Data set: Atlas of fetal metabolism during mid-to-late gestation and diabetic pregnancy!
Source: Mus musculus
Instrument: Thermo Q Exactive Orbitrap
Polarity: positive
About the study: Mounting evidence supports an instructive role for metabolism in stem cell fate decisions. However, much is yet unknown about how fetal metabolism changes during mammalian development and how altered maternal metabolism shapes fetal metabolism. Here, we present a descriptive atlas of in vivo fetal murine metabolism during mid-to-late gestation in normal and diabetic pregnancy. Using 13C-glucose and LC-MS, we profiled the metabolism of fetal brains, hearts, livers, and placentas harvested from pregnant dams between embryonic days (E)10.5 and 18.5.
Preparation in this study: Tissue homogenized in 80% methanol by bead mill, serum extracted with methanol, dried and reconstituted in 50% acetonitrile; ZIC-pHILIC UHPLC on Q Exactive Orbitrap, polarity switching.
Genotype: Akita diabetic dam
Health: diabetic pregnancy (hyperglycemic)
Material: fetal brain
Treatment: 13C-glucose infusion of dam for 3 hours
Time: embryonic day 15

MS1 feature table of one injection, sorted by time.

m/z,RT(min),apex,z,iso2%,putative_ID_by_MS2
282.277,1.60,5.5e8,1,2,
563.548,1.60,2.8e8,1,10,
280.262,1.60,1.4e8,1,3,
561.533,1.60,5.2e7,1,-,
299.304,1.60,2.5e7,1,2,C18H39N2O+
284.293,1.60,1.7e7,1,2,
297.288,1.60,1.4e7,1,-,
298.272,1.60,7.4e6,1,-,
263.236,1.60,4.8e6,1,-,C18H31O+
559.517,1.60,3.7e6,1,-,
265.251,1.60,3.3e6,1,-,
535.517,1.60,2.4e6,1,-,
245.225,1.60,1.0e6,1,22,
70.569,1.60,9.8e5,-,-,
170.117,1.60,8.8e5,-,-,
198.184,1.60,6.5e5,-,-,
320.254,1.60,6.4e5,-,-,
270.241,1.60,6.4e5,-,-,
140.885,1.60,6.2e5,-,-,
703.572,1.60,5.7e5,1,-,
188.127,1.60,5.7e5,-,-,
323.304,1.60,5.5e5,-,-,
404.218,1.60,5.4e5,-,-,
325.320,1.60,5.3e5,-,-,
563.191,1.60,5.0e5,-,-,
387.191,1.60,4.7e5,-,-,
347.289,1.60,4.4e5,-,-,
301.320,1.60,3.9e5,-,-,
170.153,1.60,3.8e5,-,-,
212.200,1.60,3.5e5,-,-,
226.215,1.60,3.4e5,-,-,
526.291,1.60,3.2e5,-,-,
468.188,1.60,3.2e5,-,-,
279.158,1.60,3.1e5,-,-,
390.319,1.60,3.1e5,-,-,
70.065,1.60,2.8e5,-,-,
304.174,1.60,2.7e5,-,-,
141.136,1.60,2.7e5,-,-,
408.366,1.60,2.5e5,-,-,
70.820,1.60,2.5e5,-,-,
210.184,1.60,2.5e5,-,-,
537.533,1.65,2.4e7,1,7,C34H69N2O2+
256.262,1.65,2.0e7,1,1,
278.247,1.65,1.2e7,1,7,
404.205,1.65,6.0e6,1,-,C22H30NO6+
296.257,1.65,5.0e6,1,-,
282.330,1.65,3.6e6,1,-,
282.228,1.65,2.7e6,1,-,
294.241,1.65,2.1e6,1,-,
387.178,1.65,2.0e6,1,-,
282.215,1.65,1.1e6,-,-,
243.182,1.65,9.9e5,-,-,
312.252,1.65,8.8e5,-,-,
563.412,1.65,8.7e5,1,-,
282.344,1.65,7.3e5,-,-,
280.214,1.65,7.0e5,-,-,
403.173,1.65,6.2e5,-,-,
310.236,1.65,6.1e5,-,-,
156.138,1.65,5.1e5,-,-,
540.552,1.65,4.4e5,-,-,
341.314,1.65,3.8e5,-,-,
83.085,1.65,3.7e5,-,-,
280.200,1.65,3.2e5,-,-,
589.563,1.65,3.2e5,-,-,
242.174,1.65,3.1e5,-,-,
293.189,1.65,3.1e5,-,-,
273.289,1.65,2.8e5,-,-,
91.286,1.65,2.7e5,-,-,
135.116,1.65,2.6e5,-,-,
563.734,1.65,2.5e5,-,-,
400.304,1.65,2.4e5,-,-,
228.231,1.70,1.6e6,1,-,C14H30NO+
282.247,1.70,1.5e6,1,-,
509.502,1.70,1.4e6,1,-,
282.298,1.70,1.3e6,-,-,
419.168,1.70,1.1e6,1,-,
282.402,1.70,1.1e6,-,-,
200.200,1.70,1.0e6,-,-,
316.283,1.70,8.8e5,-,-,
481.471,1.70,8.6e5,1,-,
314.267,1.70,7.7e5,-,-,
420.199,1.70,6.9e5,1,-,
283.116,1.70,6.0e5,-,-,
436.194,1.70,5.8e5,1,-,
282.321,1.70,5.6e5,3,-,
295.273,1.70,5.1e5,-,-,
563.463,1.70,4.8e5,1,-,
401.158,1.70,4.4e5,-,-,
282.207,1.70,4.2e5,-,-,
579.544,1.70,4.0e5,-,-,
280.232,1.70,3.8e5,-,-,
219.186,1.70,3.7e5,-,-,
611.532,1.70,3.5e5,-,-,
261.220,1.70,3.3e5,-,-,
563.905,1.70,3.3e5,-,-,
502.292,1.70,3.2e5,-,-,
191.163,1.70,3.2e5,-,-,
292.225,1.70,3.1e5,-,-,
280.385,1.70,3.0e5,-,-,
316.319,1.70,2.9e5,-,-,
280.296,1.70,2.7e5,-,-,
318.239,1.70,2.7e5,-,-,
308.293,1.70,2.5e5,-,-,
428.371,1.70,2.4e5,-,-,
258.278,1.75,8.5e6,1,-,
163.132,1.75,3.9e6,1,-,
524.369,1.75,1.6e6,1,-,LPC 18:0; C26H54NO7P [M+H]+
282.406,1.75,1.2e6,1,-,
180.159,1.75,1.2e6,-,-,
288.288,1.75,1.2e6,1,-,
522.353,1.75,9.5e5,1,-,
227.163,1.75,7.3e5,-,-,
276.231,1.75,4.9e5,-,-,
292.239,1.75,4.5e5,-,-,
520.337,1.75,4.0e5,-,-,
142.122,1.75,3.8e5,-,-,
325.247,1.75,3.5e5,-,-,
198.148,1.75,3.4e5,-,-,
251.184,1.75,2.5e5,-,-,
454.291,1.75,2.3e5,-,-,
328.246,1.75,2.3e5,-,-,
196.169,1.75,2.2e5,-,-,
496.337,1.80,6.6e6,1,-,LPC 16:0; C24H50NO7P [M+H]+
282.265,1.80,2.5e6,-,-,
511.518,1.80,7.7e5,-,-,
186.148,1.80,7.2e5,-,-,
282.238,1.80,6.0e5,-,-,
400.340,1.80,5.7e5,-,-,
494.322,1.80,5.0e5,-,-,
212.164,1.80,4.2e5,-,-,
264.208,1.80,4.1e5,-,-,
544.337,1.80,3.6e5,-,-,
300.288,1.80,3.2e5,-,-,
155.106,1.80,2.7e5,-,-,
372.309,1.80,2.6e5,-,-,
272.257,1.80,2.5e5,-,-,
109.101,1.80,2.4e5,-,-,
230.247,1.85,1.8e7,1,1,
172.132,1.85,3.0e6,1,-,C9H18NO2+
241.190,1.85,9.1e5,-,-,
344.226,1.85,4.4e5,-,-,
283.226,1.85,4.3e5,-,-,
468.306,1.85,3.6e5,-,-,
388.252,1.85,2.7e5,-,-,
301.283,1.85,2.4e5,-,-,
135.101,1.90,3.0e6,1,-,
300.200,1.90,9.9e5,-,-,
152.127,1.90,5.8e5,-,-,
165.111,1.90,5.7e5,-,-,
190.143,1.90,4.2e5,-,-,
229.190,1.90,4.1e5,-,-,
603.339,1.90,4.0e5,-,-,
182.138,1.90,3.8e5,-,-,
221.169,1.90,2.5e5,-,-,
158.117,1.90,2.3e5,-,-,
192.159,1.95,6.7e7,1,-,Triisopropanolamine; C9H21NO3 [M+H]+
256.174,1.95,1.2e6,-,-,
275.141,1.95,9.6e5,-,-,
174.148,1.95,9.5e5,-,-,
239.148,1.95,8.1e5,-,-,
167.106,1.95,7.3e5,-,-,
302.195,1.95,6.2e5,-,-,
215.174,1.95,2.2e5,-,-,
201.159,2.00,2.1e7,1,-,
247.165,2.00,1.9e6,1,-,
184.133,2.00,1.8e6,1,-,
195.122,2.00,1.2e6,-,-,
256.130,2.00,7.6e5,-,-,
239.138,2.00,6.6e5,-,-,C12H19N2O3+
143.106,2.00,5.9e5,-,-,
185.116,2.00,5.8e5,-,-,
185.128,2.00,5.6e5,-,-,
160.133,2.00,5.6e5,-,-,
202.143,2.00,4.5e5,-,-,
223.141,2.00,4.4e5,-,-,
304.259,2.05,1.1e6,-,-,
114.091,2.05,4.0e5,-,-,
302.244,2.05,3.4e5,-,-,
385.340,2.10,4.5e5,1,-,
313.320,2.10,4.1e5,1,-,
342.310,2.10,4.0e5,1,-,
190.107,2.10,3.5e5,-,-,C8H16NO4+
192.068,2.10,3.2e5,-,-,
104.071,2.16,1.3e6,-,-,
198.052,2.21,1.5e6,1,-,
181.025,2.21,9.1e5,-,-,
282.232,2.21,2.6e5,-,-,
208.154,2.26,2.4e5,-,-,
298.095,2.31,3.6e6,1,4,5'-methylthioadenosine; C11H15N5O3S [M+H]+
144.065,2.31,2.3e5,-,-,
148.042,2.42,3.4e5,-,-,C5H10NO2S+
246.169,2.47,4.3e5,-,-,
144.982,2.53,5.3e5,1,45,
123.055,2.58,7.1e6,-,-,C6H6N2O [M+H]+
202.179,2.64,3.1e5,1,-,
153.065,2.69,1.5e6,1,-,
146.026,2.74,2.6e5,1,7,
250.092,2.74,2.5e5,1,-,
234.076,2.85,1.1e6,-,-,C7H17NNaO4S+
168.065,2.95,6.1e5,1,-,
232.153,3.01,2.8e6,1,9,C11H22NO4+
202.107,3.27,3.3e5,-,-,C9H16NO4+
220.117,3.32,2.1e7,1,1,pantothenic acid; C9H17NO5 [M+H]+
242.099,3.32,2.2e6,1,1,pantothenic acid; C9H17NO5 [M+Na]+
134.027,3.32,6.4e5,1,-,
220.113,3.38,3.3e5,1,-,
268.103,3.43,6.2e5,1,-,C10H14N5O4+
258.107,3.54,3.9e5,1,-,
323.180,3.54,2.9e5,1,-,
136.061,3.70,1.7e6,1,-,C5H6N5+
168.032,3.70,2.3e5,1,-,
132.065,3.80,1.1e6,1,2,C5H10NO3+
218.138,3.86,1.2e6,1,3,
114.055,3.86,3.8e5,-,-,
114.066,3.91,6.2e6,1,-,
158.117,3.97,1.5e6,1,-,C8H16NO2+
166.085,4.02,3.2e7,1,-,C9H12NO2+
120.080,4.02,3.7e6,1,-,C8H10N+
377.172,4.02,5.2e5,1,4,
226.081,4.02,4.5e5,1,-,
241.153,4.02,3.8e5,1,-,
294.153,4.02,3.5e5,1,6,
166.072,4.07,5.7e5,1,-,
298.113,4.12,4.0e5,1,-,
302.123,4.23,7.3e5,1,-,
137.080,4.23,5.1e5,1,-,
240.108,4.28,5.5e5,-,-,
88.076,4.33,6.1e5,-,-,
132.065,4.33,2.7e5,-,-,
137.045,4.38,1.2e7,1,-,
132.101,4.44,3.9e7,1,-,C6H14NO2+
144.101,4.44,4.2e6,1,-,C7H14NO2+
268.139,4.44,3.4e6,1,1,
133.105,4.44,2.9e6,1,-,
219.096,4.44,1.2e6,1,6,C8H15N2O5+
228.097,4.44,6.4e5,1,-,C9H14N3O4+
343.188,4.44,4.3e5,1,5,
262.163,4.44,3.3e5,1,-,
162.075,4.49,2.4e6,1,5,Glutamic acid gamma methyl ester; C6H11NO4 [M+H]+
209.091,4.49,1.8e6,1,-,Kynurenine; C10H12N2O3 [M+H]+
132.117,4.49,3.8e5,1,-,
204.152,4.49,3.6e5,1,11,
241.078,4.49,3.5e5,1,6,
132.084,4.49,3.4e5,1,-,
204.088,4.49,3.2e5,1,-,
175.001,4.49,2.8e5,1,-,
370.232,4.49,2.3e5,-,-,
159.027,4.54,7.6e5,1,-,
295.065,4.54,2.9e5,1,-,
204.154,4.59,5.1e5,1,8,
204.132,4.59,3.9e5,-,-,
204.114,4.59,3.6e5,-,-,
132.118,4.59,3.3e5,1,-,
204.122,4.65,6.5e7,1,8,C9H18NO4+
121.072,4.65,4.0e6,1,-,
154.989,4.65,2.3e5,-,-,
86.097,4.70,1.4e6,-,-,
132.085,4.70,3.4e5,1,-,
204.130,4.70,3.0e5,-,-,
132.096,4.70,2.7e5,-,-,
118.101,4.75,5.4e5,1,-,
118.073,4.81,5.7e5,-,-,
118.081,4.81,4.8e5,-,-,
286.095,4.81,4.6e5,1,-,
118.082,4.81,4.5e5,-,-,
119.083,4.81,3.0e5,1,-,
189.086,4.86,7.9e5,1,-,
118.052,4.86,3.4e5,-,-,
361.144,4.86,3.3e5,1,8,
118.069,4.86,2.4e5,1,-,
150.078,4.86,2.2e5,-,-,
118.086,4.91,8.2e7,1,-,
150.058,4.91,2.4e7,1,4,Methionine; C5H11NO2S [M+H]+
133.031,4.91,1.8e6,1,5,
151.061,4.91,1.3e6,1,5,
269.087,4.91,5.1e5,1,-,
130.086,4.91,4.0e5,-,-,
104.053,4.91,3.1e5,-,-,
291.068,4.91,3.0e5,1,-,
119.083,4.91,2.9e5,1,-,
248.148,4.96,3.0e6,1,6,CAR 4:0;O; C11H21NO5 [M+H]+
118.071,4.96,6.7e5,1,-,
118.120,4.96,2.8e5,-,-,
227.078,5.02,6.5e5,1,-,
119.083,5.02,3.0e5,1,-,
243.052,5.02,2.4e5,1,-,
205.096,5.07,9.6e6,1,-,C11H13N2O2+
188.070,5.07,3.4e6,1,-,
148.060,5.07,5.5e5,1,-,
409.185,5.07,5.4e5,1,-,
416.183,5.07,4.8e5,1,-,
139.058,5.07,2.9e5,-,-,
213.122,5.07,2.4e5,-,-,
146.059,5.12,3.0e5,1,-,
157.060,5.17,4.8e5,1,-,
138.054,5.22,4.6e6,-,-,
315.157,5.22,3.4e5,1,5,
201.051,5.28,1.3e6,1,-,
223.033,5.28,3.5e5,1,-,
134.117,5.33,7.1e5,1,-,
194.047,5.33,4.8e5,1,-,
455.178,5.33,3.5e5,1,8,
244.092,5.38,5.5e6,1,1,
148.096,5.38,2.2e6,1,-,C6H14NO3+
487.176,5.38,2.0e6,1,4,
175.071,5.38,4.9e5,1,7,
222.096,5.38,2.4e5,1,-,
217.067,5.38,2.3e5,1,-,
104.071,5.43,1.8e6,-,-,
112.050,5.43,1.6e6,1,-,
72.081,5.43,9.6e5,-,-,
266.073,5.43,4.2e5,1,-,
118.099,5.43,2.3e5,1,-,
329.172,5.49,4.0e5,1,-,
373.170,5.54,4.9e5,1,-,
118.082,5.54,2.2e5,-,-,
282.118,5.59,6.1e5,1,-,
173.091,5.59,4.0e5,1,-,
130.069,5.59,3.5e5,1,-,
118.100,5.59,3.3e5,1,-,
130.081,5.59,2.5e5,-,-,
130.086,5.64,3.6e7,1,1,C6H12NO2+
131.089,5.64,2.9e6,1,-,
341.172,5.64,1.4e6,1,3,
84.081,5.64,3.9e5,1,-,
267.057,5.64,2.6e5,1,-,
170.092,5.70,3.5e6,1,-,C7H12N3O2+
152.056,5.70,5.5e5,1,-,
130.070,5.70,2.4e5,1,-,
116.070,5.75,9.6e7,1,-,
117.067,5.75,3.3e5,-,-,
117.068,5.80,6.2e5,-,-,
116.037,5.80,5.1e5,1,-,
245.148,5.80,3.6e5,1,-,
116.056,5.85,2.2e6,1,2,
133.060,5.85,7.3e5,-,-,
116.067,5.91,3.0e6,1,1,
116.037,5.91,1.0e6,1,-,
116.078,5.91,8.5e5,-,-,
116.053,5.91,6.9e5,-,-,
189.122,5.91,5.6e5,1,-,
116.102,5.91,4.7e5,-,-,
248.123,5.91,2.6e5,-,-,
272.078,5.91,2.5e5,-,-,
115.050,5.91,2.5e5,-,-,
116.070,5.96,2.9e8,1,2,
231.133,5.96,6.4e6,1,3,C10H19N2O4+
70.066,5.96,1.8e6,1,2,
138.052,5.96,1.4e6,1,-,
117.067,5.96,1.0e6,-,-,
182.080,6.01,5.1e6,1,-,C9H12NO3+
327.156,6.01,2.7e6,1,4,
116.075,6.01,1.8e6,-,-,
116.065,6.01,1.1e6,1,4,
116.080,6.01,9.0e5,-,-,
198.088,6.01,7.6e5,-,-,
116.060,6.01,5.8e5,-,-,
116.063,6.01,5.8e5,-,-,
136.075,6.01,3.7e5,-,-,
165.054,6.01,3.7e5,-,-,
250.050,6.01,3.4e5,-,-,
116.171,6.01,2.9e5,-,-,
116.056,6.07,2.6e6,1,2,
116.104,6.07,5.1e5,-,-,
161.091,6.07,2.4e5,-,-,
146.080,6.12,8.9e5,1,-,C6H12NO3+
166.052,6.17,8.9e5,1,-,
116.074,6.17,8.2e5,-,-,
143.081,6.17,5.2e5,-,-,
160.109,6.17,2.7e5,-,-,
162.090,6.22,1.6e6,1,-,
162.117,6.22,1.1e6,-,-,
116.085,6.22,9.7e5,-,-,
162.121,6.22,4.4e5,-,-,
162.112,6.27,2.1e8,1,1,C7H16NO3+
160.133,6.27,5.0e7,1,4,
122.081,6.27,1.7e6,1,-,
163.109,6.27,8.6e5,1,-,
197.089,6.27,5.2e5,-,-,
333.167,6.27,3.1e5,-,-,
146.117,6.32,2.3e6,1,-,C7H16NO2+
385.127,6.32,1.6e6,1,-,C14H20N6O5S [M+H]+
162.087,6.32,1.4e6,1,-,
162.107,6.32,1.3e6,-,-,
162.105,6.32,1.2e6,-,-,
160.154,6.32,4.9e5,-,-,
160.126,6.32,3.8e5,-,-,
160.127,6.32,3.4e5,-,-,
160.139,6.32,3.0e5,-,-,
162.097,6.32,2.4e5,-,-,
175.107,6.37,5.8e6,1,-,
162.056,6.37,9.2e5,-,-,
162.166,6.37,4.4e5,-,-,
162.083,6.37,4.0e5,-,-,
162.098,6.37,3.3e5,-,-,
162.094,6.37,2.7e5,-,-,
247.056,6.43,6.4e5,-,-,
162.125,6.43,3.6e5,-,-,
104.071,6.48,3.6e6,1,-,
203.052,6.54,6.8e5,1,-,
